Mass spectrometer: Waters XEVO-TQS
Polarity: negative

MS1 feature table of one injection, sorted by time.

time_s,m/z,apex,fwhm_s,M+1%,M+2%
705,172.660,2.1e6,24,-,-
705,252.813,1.9e6,29,-,-
705,298.074,1.8e6,50,-,-
705,226.822,1.6e6,29,-,-
707,311.582,6.6e6,148,-,-
707,451.518,3.7e6,216,-,-
707,209.600,3.3e6,26,-,-
707,209.856,2.9e6,37,-,-
707,281.173,2.7e6,126,-,-
707,576.660,2.5e6,29,-,-
710,340.389,4.0e6,58,-,-
710,253.069,2.7e6,97,-,-
710,240.970,2.7e6,82,-,-
710,312.862,2.0e6,29,-,-
710,297.818,1.9e6,18,-,-
710,253.261,1.9e6,47,-,-
710,632.220,1.9e6,32,-,-
713,326.433,5.7e6,79,-,-
713,339.749,3.8e6,137,-,-
713,146.667,3.4e6,45,-,-
713,146.603,2.5e6,34,-,-
713,147.179,2.2e6,29,-,-
713,452.222,2.1e6,18,-,-
713,604.184,1.8e6,18,-,-
713,146.539,1.6e6,21,-,-
713,241.098,1.6e6,21,-,-
715,327.074,4.3e6,18,-,-
715,284.694,2.9e6,95,-,-
715,281.430,2.4e6,29,-,-
715,240.906,2.4e6,32,-,-
715,267.089,2.2e6,37,-,-
715,119.265,2.1e6,26,-,-
715,285.143,1.6e6,26,-,-
715,265.041,1.5e6,26,-,-
718,326.690,3.0e6,79,-,-
718,268.946,2.8e6,192,-,-
718,76.817,2.1e6,21,-,-
718,340.901,2.1e6,34,-,-
718,479.747,1.7e6,16,-,-
718,421.240,1.7e6,18,-,-
720,327.138,3.8e6,137,-,-
720,268.690,2.6e6,24,-,-
720,479.683,2.1e6,21,-,-
723,312.990,3.9e6,34,-,-
723,209.792,2.8e6,63,-,-
723,280.789,2.7e6,74,-,-
723,240.778,1.9e6,21,-,-
726,150.445,3.3e6,177,-,-
726,341.093,3.3e6,21,-,-
726,296.474,3.1e6,40,-,-
726,280.853,2.4e6,61,-,-
726,217.219,2.2e6,18,-,-
726,253.326,1.8e6,34,-,-
726,632.476,1.6e6,16,-,-
726,399.219,1.6e6,13,-,-
728,311.902,5.6e6,134,-,-
728,284.950,2.1e6,13,-,-
728,341.029,2.0e6,21,-,-
728,118.817,1.4e6,18,-,-
731,172.852,2.1e6,50,-,-
731,266.833,2.0e6,74,-,-
734,340.325,3.9e6,55,-,-
734,266.705,2.8e6,37,-,-
734,180.279,1.9e6,21,-,-
734,95.256,1.9e6,21,-,-
734,268.754,1.5e6,18,-,-
736,340.517,3.6e6,79,-,-
736,312.926,2.5e6,42,-,-
736,119.137,2.3e6,32,-,-
736,336.868,2.0e6,21,-,-
736,267.025,1.7e6,32,-,-
739,297.690,2.1e6,18,-,-
739,280.917,2.1e6,71,-,-
739,338.468,1.9e6,90,-,-
739,172.724,1.6e6,18,-,-
739,264.849,1.5e6,18,-,-
742,326.882,3.5e6,126,-,-
742,252.941,3.1e6,90,-,-
742,282.518,2.2e6,34,-,-
742,123.363,1.9e6,40,-,-
744,269.330,3.1e6,26,-,-
744,280.661,2.5e6,32,-,-
744,341.349,2.5e6,34,-,-
744,420.791,2.5e6,24,-,-
744,297.818,2.1e6,18,-,-
747,353.192,2.0e6,21,-,-
747,227.206,2.0e6,42,-,-
749,339.941,4.5e6,137,-,-
749,178.422,2.8e6,69,-,-
749,281.365,2.6e6,42,-,-
749,224.005,2.2e6,47,-,-
749,365.291,2.2e6,24,-,-
749,227.334,2.1e6,32,-,-
749,284.758,2.1e6,45,-,-
749,223.813,1.6e6,32,-,-
752,312.542,3.1e6,192,-,-
752,227.270,2.1e6,34,-,-
755,147.051,3.2e6,119,-,-
755,268.818,3.2e6,16,-,-
755,253.261,2.6e6,21,-,-
755,299.098,1.7e6,26,-,-
755,214.658,1.6e6,24,-,-
755,298.202,1.6e6,29,-,-
757,311.518,9.6e6,235,-,-
757,269.074,3.0e6,40,-,-
757,119.009,1.9e6,16,-,-
760,340.133,4.6e6,187,-,-
760,146.731,2.8e6,150,-,-
760,326.754,2.4e6,21,-,-
760,421.111,2.1e6,32,-,-
760,312.862,1.9e6,26,-,-
760,451.966,1.8e6,21,-,-
763,339.813,4.5e6,47,-,-
763,339.685,4.1e6,221,-,-
763,327.266,3.1e6,13,-,-
763,266.769,2.5e6,29,-,-
763,253.133,2.3e6,47,-,-
763,281.430,2.0e6,34,-,-
763,336.932,1.9e6,16,-,-
763,118.881,1.6e6,24,-,-
765,336.996,3.9e6,42,-,-
765,280.725,2.3e6,71,-,-
765,156.847,2.1e6,32,-,-
768,223.877,3.1e6,24,-,-
768,327.330,2.9e6,74,-,-
768,421.304,2.0e6,21,-,-
768,172.980,1.8e6,24,-,-
771,268.754,2.4e6,26,-,-
771,227.078,2.4e6,32,-,-
771,156.911,2.2e6,58,-,-
771,253.197,2.1e6,29,-,-
771,214.594,1.9e6,18,-,-
771,158.703,1.6e6,13,-,-
773,256.590,3.8e6,34,-,-
773,281.109,2.8e6,55,-,-
773,95.192,2.1e6,16,-,-
776,179.959,3.5e6,111,-,-
776,146.603,2.5e6,55,-,-
776,312.926,2.0e6,24,-,-
776,297.690,1.9e6,21,-,-
776,256.783,1.9e6,21,-,-
776,227.270,1.9e6,21,-,-
778,326.818,2.4e6,47,-,-
778,214.978,2.3e6,18,-,-
778,313.118,2.0e6,50,-,-
778,632.348,1.8e6,18,-,-
781,61.451,3.1e6,90,-,-
781,268.818,2.7e6,26,-,-
781,240.970,1.9e6,26,-,-
781,364.779,1.7e6,16,-,-
784,281.301,3.3e6,95,-,-
784,179.831,2.7e6,37,-,-
784,340.645,2.1e6,29,-,-
784,298.906,2.1e6,34,-,-
784,326.882,1.7e6,21,-,-
786,281.173,2.7e6,40,-,-
786,174.773,1.9e6,40,-,-
786,280.789,1.8e6,21,-,-
789,124.259,2.7e6,32,-,-
789,338.468,2.7e6,29,-,-
789,157.103,2.4e6,21,-,-
789,212.673,2.1e6,47,-,-
792,174.709,2.2e6,18,-,-
792,172.532,1.8e6,26,-,-
792,157.167,1.6e6,53,-,-
794,312.478,3.5e6,40,-,-
794,341.093,2.2e6,32,-,-
794,157.039,2.2e6,32,-,-
794,221.636,1.7e6,16,-,-
794,223.301,1.5e6,29,-,-
797,269.138,2.5e6,26,-,-
800,179.511,3.2e6,124,-,-
800,146.539,3.1e6,61,-,-
800,297.626,2.8e6,18,-,-
800,253.133,1.9e6,18,-,-
800,265.105,1.9e6,29,-,-
802,340.901,2.5e6,24,-,-
802,135.079,1.9e6,29,-,-
802,269.458,1.8e6,29,-,-
805,169.843,3.3e6,16,-,-
805,281.365,2.9e6,18,-,-
805,179.767,2.5e6,58,-,-
805,213.057,2.3e6,37,-,-
805,180.215,2.2e6,55,-,-
807,280.981,3.3e6,26,-,-
807,241.162,2.9e6,42,-,-
807,267.089,2.0e6,24,-,-
807,253.326,2.0e6,18,-,-
807,364.971,1.9e6,37,-,-
807,172.852,1.9e6,16,-,-
807,174.837,1.7e6,16,-,-
810,180.087,2.4e6,74,-,-
810,212.481,2.1e6,16,-,-
810,169.971,2.0e6,29,-,-
813,327.138,2.5e6,13,-,-
815,299.034,3.8e6,40,-,-
815,217.475,3.1e6,71,-,-
815,156.719,2.8e6,18,-,-
815,227.014,2.2e6,32,-,-
815,147.179,2.2e6,45,-,-
